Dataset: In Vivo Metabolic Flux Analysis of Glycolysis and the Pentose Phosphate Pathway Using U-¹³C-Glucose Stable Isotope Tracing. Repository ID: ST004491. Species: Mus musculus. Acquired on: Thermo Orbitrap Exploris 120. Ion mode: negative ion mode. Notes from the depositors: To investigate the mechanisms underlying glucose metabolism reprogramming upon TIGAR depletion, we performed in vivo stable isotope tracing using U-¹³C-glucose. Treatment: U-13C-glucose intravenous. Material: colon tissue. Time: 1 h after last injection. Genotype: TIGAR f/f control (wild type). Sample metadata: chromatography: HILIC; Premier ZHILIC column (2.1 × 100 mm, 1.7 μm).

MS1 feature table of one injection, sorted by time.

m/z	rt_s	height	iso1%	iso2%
146.9660	3	1.1e6	-	-
168.9893	3	6.2e5	4	-
154.9474	4	8.4e5	-	-
168.9894	4	6.0e5	-	-
196.9943	4	3.3e5	-	-
134.8947	5	3.2e5	-	-
211.1340	5	2.1e5	-	-
194.9058	5	7.4e5	-	-
141.0169	6	5.2e5	-	-
196.9943	7	3.4e5	-	-
196.9943	8	3.3e5	-	-
172.9579	8	5.8e5	-	-
112.0517	8	3.8e5	-	-
168.9894	9	6.4e5	-	-
196.9943	10	3.4e5	-	-
154.9474	10	8.2e5	-	-
172.9579	10	6.0e5	-	-
119.9470	10	2.9e5	-	-
73.0295	10	4.7e5	-	-
112.0517	11	3.7e5	-	-
146.9660	12	1.0e6	-	-
119.9470	12	2.9e5	-	-
196.9943	12	3.2e5	-	-
73.0295	12	4.5e5	-	-
85.0043	13	3.8e5	-	-
196.9943	13	3.1e5	-	-
134.8947	13	2.8e5	-	-
168.9894	13	5.9e5	-	-
141.0170	14	5.5e5	-	-
134.8947	14	2.6e5	-	-
117.9287	14	2.5e5	-	-
134.0472	14	2.3e5	-	-
201.0255	15	8.1e5	-	-
73.0295	15	4.5e5	-	-
112.0517	15	3.7e5	-	-
196.9943	16	3.1e5	-	-
89.0244	16	2.1e5	-	-
196.9945	16	2.7e5	-	-
119.9470	17	2.6e5	-	-
85.0043	17	7.7e5	-	-
172.9579	17	5.9e5	-	-
134.0472	17	2.3e5	-	-
196.9943	17	3.5e5	-	-
146.9660	18	9.9e5	-	-
73.0295	18	4.4e5	-	-
154.9474	19	7.4e5	-	-
217.0030	19	4.1e5	-	-
773.5875	20	5.5e5	73	-
915.5987	20	2.7e5	74	-
701.5362	20	1.9e5	-	-
564.3442	20	1.2e6	42	-
585.3288	20	6.4e5	-	-
580.3391	20	4.4e5	-	-
703.5520	20	4.4e5	-	-
112.0517	20	3.9e5	-	-
675.5205	20	3.6e5	-	-
224.0280	20	3.4e5	-	-
269.1396	20	2.6e5	-	-
119.0170	20	2.1e5	-	-
656.4246	20	2.0e5	-	-
508.2818	20	1.9e5	-	-
407.2955	20	1.4e6	-	-
194.9058	20	1.1e6	-	-
201.0255	20	1.1e6	-	-
293.1754	20	6.7e5	-	-
239.0597	20	6.0e5	-	-
463.0118	20	5.9e5	-	-
402.9907	20	5.3e5	-	-
404.9876	20	5.2e5	-	-
465.0087	20	5.0e5	-	-
149.0096	20	3.4e5	-	-
409.3111	20	3.2e5	-	-
391.2490	20	2.9e5	-	-
429.1949	20	1.3e6	-	-
201.0706	20	1.3e6	-	-
457.2261	20	1.2e6	-	-
413.2908	20	1.0e6	-	-
723.4966	20	9.4e5	-	-
236.1054	20	7.0e5	-	-
91.0220	20	5.2e5	-	-
242.1761	20	5.2e5	-	-
441.3222	20	4.8e5	-	-
709.4811	21	1.2e6	56	-
815.4869	21	1.2e6	68	-
822.5372	21	1.2e6	-	-
96.1676	21	1.0e6	-	-
711.4967	21	9.8e5	-	-
723.5934	21	9.7e5	-	-
871.5442	21	9.0e5	-	-
534.2630	21	6.3e5	-	-
285.2224	21	5.9e5	-	-
96.2790	21	5.3e5	-	-
747.4977	21	4.6e5	-	-
301.1662	21	1.3e6	-	-
136.8917	21	6.7e5	-	-
388.1554	21	5.2e5	-	-
771.5175	21	1.6e6	-	-
706.5166	21	1.4e6	-	-
361.3111	21	1.4e6	-	-
365.3423	21	1.4e6	-	-
658.5165	21	1.1e6	-	-
678.4848	22	1.1e6	-	-
702.4847	22	9.3e5	-	-
291.2330	22	1.4e6	-	-
764.5229	22	1.3e6	-	-
319.2644	22	1.2e6	-	-
844.6047	23	1.6e6	-	-
773.5318	23	1.5e6	-	-
70.3124	23	1.1e6	-	-
770.5074	23	1.0e6	-	-
791.5637	23	1.5e6	-	-
815.5633	23	1.4e6	-	-
242.2206	23	1.4e6	-	-
819.5945	23	1.3e6	-	-
299.2017	24	1.6e6	-	-
772.5264	24	1.4e6	-	-
347.2591	24	1.5e6	-	-
386.2373	24	1.1e6	-	-
379.2256	24	8.8e5	-	-
362.2373	25	1.4e6	-	-
388.2527	25	1.2e6	-	-
361.2361	25	8.1e5	-	-
343.2278	25	9.2e5	-	-
791.5631	25	9.7e5	-	-
239.1289	25	8.4e5	-	-
865.5782	25	8.0e5	-	-
508.3044	25	5.9e5	-	-
630.3410	26	1.4e6	27	-
195.1391	26	1.3e6	-	-
200.1737	26	1.1e6	-	-
201.0255	26	8.3e5	-	-
839.5633	26	7.4e5	-	-
453.3010	26	6.8e5	-	-
121.0295	26	1.4e6	-	-
764.5226	26	7.3e5	-	-
168.9894	26	7.3e5	-	-
554.2892	26	5.4e5	-	-
825.5831	26	5.3e5	-	-
772.5280	26	5.2e5	-	-
249.1530	26	1.6e6	-	-
761.5810	26	1.1e6	-	-
211.1703	26	9.4e5	-	-
802.5967	27	3.0e5	-	-
507.1819	27	2.5e5	-	-
281.2123	27	1.3e6	-	-
214.0986	27	3.7e5	-	-
556.3044	27	8.5e5	-	-
243.1965	27	7.2e5	-	-
135.8948	27	4.0e5	-	-
421.2358	27	3.8e5	-	-
249.1495	27	3.8e5	-	-
580.3262	27	3.0e5	-	-
910.5530	27	2.5e5	-	-
197.1547	28	1.1e6	-	-
480.2731	28	8.2e5	-	-
504.2733	28	6.0e5	-	-
311.2228	28	5.0e5	-	-
235.1373	28	4.4e5	-	-
328.2129	28	3.4e5	-	-
229.1809	28	3.4e5	-	-
630.3775	28	3.3e5	-	-
417.3221	28	2.4e5	-	-
530.2891	28	1.1e6	38	-
833.5182	28	8.6e5	-	-
183.0047	28	7.3e5	-	-
267.1966	28	6.8e5	-	-
585.3519	28	6.2e5	-	-
375.2904	28	6.0e5	-	-
214.1449	28	5.3e5	-	-
607.3811	28	5.2e5	-	-
485.3271	28	5.1e5	-	-
437.2672	28	4.8e5	-	-
532.3046	28	4.6e5	-	-
610.4090	28	3.4e5	-	-
804.6124	28	3.4e5	-	-
472.2188	28	3.4e5	-	-
628.1983	28	3.0e5	-	-
390.2682	28	2.7e5	-	-
255.1238	28	2.6e5	-	-
764.5444	28	2.0e5	-	-
221.1546	28	1.4e6	15	-
557.2893	28	1.4e6	38	-
511.3041	28	1.2e6	34	-
883.5339	28	1.2e6	70	-
509.3441	28	1.1e6	-	-
861.5494	28	1.0e6	-	-
559.3043	28	6.4e5	51	-
469.2959	28	6.2e5	-	-
585.3860	28	4.9e5	-	-
441.3011	28	4.8e5	-	-
379.2491	28	3.9e5	-	-
433.3323	28	2.8e5	-	-
334.2834	28	2.3e5	-	-
828.6115	28	2.2e5	-	-
608.3935	29	1.6e6	46	-
118.9926	29	1.1e6	-	-
786.5292	29	1.0e6	-	-
604.3622	29	1.0e6	-	-
199.0070	29	7.2e5	-	-
760.5132	29	3.2e5	-	-
558.3336	29	3.0e5	-	-
220.1468	29	2.5e5	-	-
606.3777	29	1.2e6	-	-
230.9968	29	8.1e5	-	-
309.1707	29	7.6e5	-	-
313.2385	29	6.1e5	-	-
265.1809	29	5.3e5	-	-
626.3463	29	4.7e5	-	-
564.3670	29	4.3e5	-	-
636.4243	29	4.3e5	-	-
634.4088	29	3.1e5	-	-
98.3950	29	2.9e5	-	-
499.3068	29	2.9e5	-	-
812.5450	29	1.2e6	51	-
569.3658	29	9.0e5	-	-
566.3659	29	6.1e5	-	-
776.5810	29	5.6e5	-	-
478.2576	29	5.6e5	-	-
315.2541	29	5.5e5	-	-
497.2885	29	5.5e5	-	-
596.3932	29	4.1e5	-	-
183.1390	29	4.0e5	-	-
120.0316	29	3.5e5	-	-
435.2516	29	3.3e5	-	-
594.3772	29	3.0e5	-	-
239.1653	29	1.4e6	23	-
787.5325	29	5.4e5	-	-
470.2993	29	2.6e5	-	-
784.5131	29	2.0e5	-	-
414.2132	30	1.2e6	14	-
789.5482	30	1.1e6	-	-
508.2763	30	9.1e5	-	-
457.3323	30	7.8e5	-	-
807.5028	30	4.3e5	-	-
227.1653	30	3.6e5	-	-
510.3469	30	2.7e5	-	-
584.3574	30	2.7e5	-	-
487.2864	30	2.3e5	-	-
501.3001	30	2.2e5	-	-
563.3466	30	8.7e5	34	-
561.3308	30	4.8e5	-	-
494.3252	30	4.6e5	-	-
474.3306	30	4.1e5	-	-
492.3461	30	2.7e5	-	-
566.3826	30	8.3e5	39	-
501.3221	30	6.6e5	37	-
490.3300	30	4.1e5	-	-
217.0030	30	3.5e5	-	-
169.1234	30	2.6e5	-	-
486.2981	30	2.2e5	-	-
462.2884	30	1.9e5	-	-
479.2611	30	1.8e5	-	-
557.3202	30	1.1e6	30	-
409.2360	30	6.7e5	-	-
636.3494	30	4.4e5	-	-
562.2242	30	4.3e5	-	-
605.3657	30	4.2e5	-	-
458.3360	30	3.3e5	-	-
485.2912	30	3.2e5	-	-
535.3041	30	3.1e5	-	-
504.2631	30	2.9e5	-	-
138.5874	30	2.5e5	-	-
257.1395	30	2.2e5	-	-
215.1653	31	1.0e6	-	-
481.2572	31	9.2e5	-	-
269.1395	31	7.7e5	-	-
682.3390	31	6.3e5	-	-
541.3703	31	5.0e5	-	-
107.0502	31	1.5e6	-	-
538.3348	31	1.4e6	-	-
79.9573	31	7.2e5	-	-
556.3259	31	6.4e5	-	-
450.2991	31	5.0e5	-	-
959.6447	31	3.1e5	-	-
508.3302	31	2.9e5	-	-
606.9266	31	2.7e5	-	-
128.0353	31	1.9e5	-	-
528.3094	31	7.2e5	-	-
535.3599	31	1.9e5	-	-
384.9715	32	5.5e5	-	-
505.2570	32	4.2e5	-	-
297.1344	32	3.1e5	-	-
193.0255	32	2.4e5	-	-
273.1344	32	2.2e5	-	-
530.3250	32	1.9e5	-	-
540.3670	32	1.1e6	-	-
532.3410	32	8.6e5	35	-
253.0466	32	7.4e5	-	-
690.3374	32	7.0e5	-	-
734.3635	32	6.3e5	-	-
716.3530	32	5.8e5	-	-
536.2085	32	5.5e5	34	-
957.6303	32	5.3e5	66	-
1049.6780	32	4.8e5	-	-
277.1227	32	4.7e5	-	-
566.3462	32	4.5e5	-	-
201.1497	32	4.5e5	-	-
1003.6717	32	3.1e5	-	-
1001.6563	32	2.9e5	-	-
255.2287	32	2.3e5	-	-
975.6410	32	1.2e6	56	-
502.2940	32	1.0e6	44	-
580.2348	32	6.1e5	32	-
534.3564	32	6.1e5	-	-
526.2948	32	4.4e5	-	-
917.5991	32	3.8e5	-	-
285.2071	32	3.1e5	-	-
241.1446	32	2.7e5	-	-
179.0560	32	2.5e5	-	-
961.6249	32	1.9e5	-	-
143.1078	32	1.2e6	-	-
973.6258	32	1.1e6	44	-
422.2677	32	1.0e6	-	-
947.6104	32	8.2e5	39	-
99.0088	32	7.6e5	-	-
931.6152	32	6.5e5	62	-
434.2676	32	6.1e5	-	-
466.3301	32	5.4e5	35	-
270.2075	32	4.7e5	-	-
85.0295	32	4.7e5	-	-
959.6102	32	4.6e5	-	-
492.3093	32	4.2e5	-	-
513.2023	32	3.8e5	-	-
71.0138	32	3.4e5	-	-
448.2832	32	3.2e5	-	-
463.3429	32	3.1e5	-	-
915.5837	32	3.1e5	-	-
397.2594	32	2.9e5	-	-
287.2228	32	2.8e5	-	-
254.1398	32	2.6e5	-	-
83.0138	32	2.6e5	-	-
498.2624	32	2.4e5	-	-
257.1758	32	2.0e5	-	-
199.1340	33	1.6e6	-	-
645.3278	33	1.0e6	-	-
233.1183	33	8.8e5	-	-
450.2068	33	8.6e5	-	-
570.3410	33	7.6e5	-	-
408.2521	33	6.7e5	-	-
211.1339	33	6.6e5	-	-
457.2959	33	5.9e5	-	-
185.1183	33	5.8e5	-	-
177.0921	33	5.0e5	-	-
496.3045	33	4.9e5	-	-
219.0775	33	4.7e5	-	-
335.2228	33	4.7e5	-	-
271.2067	33	4.5e5	-	-
227.1289	33	4.1e5	-	-
592.3622	33	3.6e5	-	-
189.1284	33	3.6e5	-	-
933.5940	33	3.6e5	-	-
598.3722	33	3.4e5	-	-
884.6023	33	3.4e5	-	-
449.3272	33	3.4e5	-	-
349.2384	33	3.2e5	-	-
381.2647	33	3.2e5	-	-
327.2178	33	3.2e5	-	-
509.2995	33	3.1e5	-	-
889.5698	33	3.0e5	-	-
538.3150	33	2.9e5	-	-
474.2623	33	1.6e5	-	-
489.3223	33	1.5e6	-	-
473.3272	33	1.4e6	-	-
134.0472	33	9.3e5	-	-
296.0823	33	7.1e5	-	-
578.2191	33	6.9e5	43	-
914.6486	33	6.1e5	75	-
329.2334	33	5.6e5	-	-
844.5706	33	4.7e5	47	-
931.5799	33	3.9e5	-	-
225.1496	33	3.9e5	-	-
550.3152	33	3.3e5	-	-
387.2541	33	3.3e5	-	-
331.2490	33	2.8e5	-	-
871.5903	33	2.8e5	-	-
173.9909	33	2.4e5	-	-
427.2620	33	1.0e6	31	36
383.2439	33	9.9e5	36	-
530.3018	33	5.7e5	-	-
872.6011	33	4.9e5	54	-
576.3304	33	4.5e5	-	-
551.2544	33	3.8e5	-	-
503.3378	33	3.5e5	-	-
828.5754	33	3.2e5	-	-
424.2470	33	2.8e5	-	-
489.2623	33	2.8e5	-	-
606.9177	33	2.4e5	-	-
415.2813	33	2.1e5	-	-
451.3057	33	2.0e5	-	-
383.2228	33	2.0e5	-	-
175.0248	33	1.9e5	-	-
597.3463	33	1.7e5	-	-
405.2646	33	1.3e6	28	-
663.3180	33	6.9e5	33	-
438.2625	33	3.9e5	-	-
473.2894	33	2.9e5	-	-
112.0517	34	5.8e5	-	-
465.2856	34	5.7e5	-	-
249.1496	34	2.4e5	-	-
159.1027	34	2.1e5	-	-
